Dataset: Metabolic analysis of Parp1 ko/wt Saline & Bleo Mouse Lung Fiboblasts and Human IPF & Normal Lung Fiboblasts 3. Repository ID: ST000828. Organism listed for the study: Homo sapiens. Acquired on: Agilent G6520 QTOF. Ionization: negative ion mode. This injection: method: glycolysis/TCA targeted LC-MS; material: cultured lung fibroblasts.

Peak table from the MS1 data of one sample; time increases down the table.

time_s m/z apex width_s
256 460.299 1.1e3 19
256 899.568 9.7e2 30
257 134.048 1.1e3 11
257 313.189 7.4e2 8
258 95.013 7.8e2 21
259 315.215 2.5e3 5
259 258.241 2.3e3 19
259 844.543 1.4e3 22
260 889.567 3.0e3 25
260 172.958 1.1e3 14
260 376.225 7.4e2 11
261 311.159 2.0e3 28
261 271.231 1.9e3 11
261 357.929 8.1e2 67
261 305.018 7.6e2 12
261 277.364 7.6e2 10
262 199.007 2.0e3 17
262 994.026 7.2e2 101
263 337.233 1.4e3 5
263 208.072 1.0e3 15
263 467.303 7.8e2 25
264 261.059 1.3e3 52
264 347.010 8.5e2 55
264 310.275 7.8e2 14
265 121.031 2.3e3 27
265 831.501 9.5e2 22
265 313.197 9.4e2 7
265 858.973 9.3e2 56
265 809.517 8.1e2 29
266 271.228 2.2e3 24
266 293.189 1.5e3 10
266 180.060 1.3e3 23
267 978.977 8.5e2 42
267 265.217 7.8e2 12
267 771.521 7.7e2 8
268 297.247 2.6e3 20
268 807.502 2.4e3 27
269 275.201 2.6e3 17
269 433.278 1.7e3 15
269 349.203 1.6e3 12
269 769.503 1.2e3 5
269 994.034 7.2e2 23
270 559.301 2.1e3 18
270 189.007 7.5e2 18
271 383.230 1.3e3 17
271 399.252 1.1e3 21
271 188.013 1.1e3 7
271 132.091 9.8e2 32
272 166.029 1.5e3 8
273 379.205 2.8e3 14
273 271.087 7.3e2 21
274 239.200 2.7e3 24
274 116.927 1.1e3 32
274 275.053 8.6e2 63
274 809.508 7.9e2 26
275 325.210 1.3e3 20
275 560.308 7.0e2 15
276 381.215 1.9e3 12
277 512.304 1.9e3 22
277 166.032 1.9e3 37
277 171.101 1.1e3 19
277 154.947 7.6e2 15
278 532.275 2.9e3 22
278 311.162 1.4e3 14
278 235.178 1.0e3 15
278 769.508 1.0e3 49
278 324.259 9.8e2 17
278 843.541 8.0e2 8
279 247.169 1.3e3 22
279 499.292 8.3e2 19
280 203.004 8.6e2 8
281 332.261 9.1e2 13
281 136.890 7.9e2 17
281 700.524 7.5e2 24
282 530.268 9.1e2 29
283 533.285 2.1e3 22
283 242.214 1.7e3 12
283 339.211 1.3e3 19
284 529.256 2.7e3 23
284 243.062 1.5e3 8
284 323.189 1.0e3 23
285 293.204 1.0e3 5
287 358.210 1.5e3 18
288 359.223 1.5e3 23
288 240.078 1.5e3 14
288 181.060 1.2e3 11
289 307.236 2.2e3 6
289 228.076 8.4e2 7
289 794.539 7.4e2 14
289 361.234 7.0e2 10
290 167.107 1.3e3 20
290 229.191 1.1e3 11
291 353.189 2.1e3 22
291 179.177 1.1e3 9
291 116.929 9.6e2 19
291 311.291 7.0e2 10
292 183.005 8.1e2 37
293 211.169 8.6e2 16
293 154.945 7.7e2 19
293 796.019 7.6e2 5
294 243.193 1.3e3 18
294 114.030 1.0e3 29
294 505.255 9.7e2 23
294 171.056 9.2e2 22
294 541.234 7.1e2 8
295 223.169 2.9e3 21
295 298.244 7.1e2 13
296 335.226 3.1e3 21
296 331.258 1.9e3 14
296 377.226 8.5e2 10
296 221.153 7.5e2 10
297 237.150 1.9e3 26
297 243.066 1.4e3 9
297 309.173 7.9e2 28
298 310.137 2.6e3 6
298 482.258 1.7e3 24
298 994.036 7.7e2 15
299 125.019 3.1e3 33
299 171.133 2.0e3 6
299 235.178 1.1e3 41
299 313.079 9.2e2 13
299 768.525 7.8e2 25
299 152.931 7.5e2 57
300 331.204 3.1e3 19
300 200.173 3.0e3 21
300 379.241 1.2e3 23
300 349.000 7.5e2 13
301 190.983 2.0e3 12
301 239.162 1.8e3 13
301 305.020 9.2e2 51
302 310.133 1.9e3 11
302 190.985 1.7e3 14
302 228.080 1.6e3 24
302 189.108 7.4e2 11
303 889.578 7.9e2 22
304 197.154 1.8e3 28
304 472.179 1.4e3 39
304 150.935 9.5e2 9
305 261.059 1.3e3 36
305 177.038 8.6e2 9
305 295.382 8.2e2 16
305 455.242 7.1e2 11
306 275.055 8.2e2 5
306 218.032 7.2e2 7
307 189.989 3.0e3 15
307 112.984 1.2e3 13
307 768.530 8.7e2 52
307 264.057 7.8e2 26
308 287.000 1.4e3 16
308 300.200 9.1e2 7
308 221.065 7.5e2 20
309 181.059 1.4e3 16
310 682.588 1.1e3 48
311 193.054 1.8e3 92
311 377.234 7.8e2 12
311 265.149 7.4e2 11
312 240.080 2.9e3 53
313 538.190 1.5e3 22
313 341.108 8.9e2 7
313 766.527 8.7e2 43
313 337.234 8.7e2 17
314 293.178 3.1e3 11
314 571.265 9.0e2 18
314 630.383 9.0e2 15
315 488.248 2.3e3 19
315 115.075 1.7e3 172
315 242.216 1.1e3 14
315 684.598 1.0e3 41
315 197.073 1.0e3 18
315 195.138 9.1e2 19
316 185.154 2.5e3 34
316 257.234 1.3e3 21
316 176.991 1.1e3 10
316 117.017 1.0e3 19
317 280.220 2.2e3 7
317 586.244 1.4e3 23
317 518.283 1.2e3 24
317 197.018 1.2e3 9
317 230.118 8.3e2 12
318 215.164 1.3e3 30
318 121.034 1.2e3 7
318 131.063 7.9e2 4
318 361.235 7.8e2 32
318 540.189 7.2e2 19
319 292.164 1.7e3 11
319 833.520 1.1e3 8
320 241.215 2.4e3 27
320 616.277 8.7e2 9
321 172.957 1.5e3 8
321 341.109 8.7e2 26
321 295.075 7.7e2 11
322 198.072 2.7e3 44
323 154.022 1.8e3 21
323 357.182 1.0e3 22
323 298.998 9.0e2 28
324 584.245 2.8e3 27
324 277.178 2.7e3 31
324 135.008 1.3e3 18
324 269.241 1.2e3 6
324 680.244 1.0e3 31
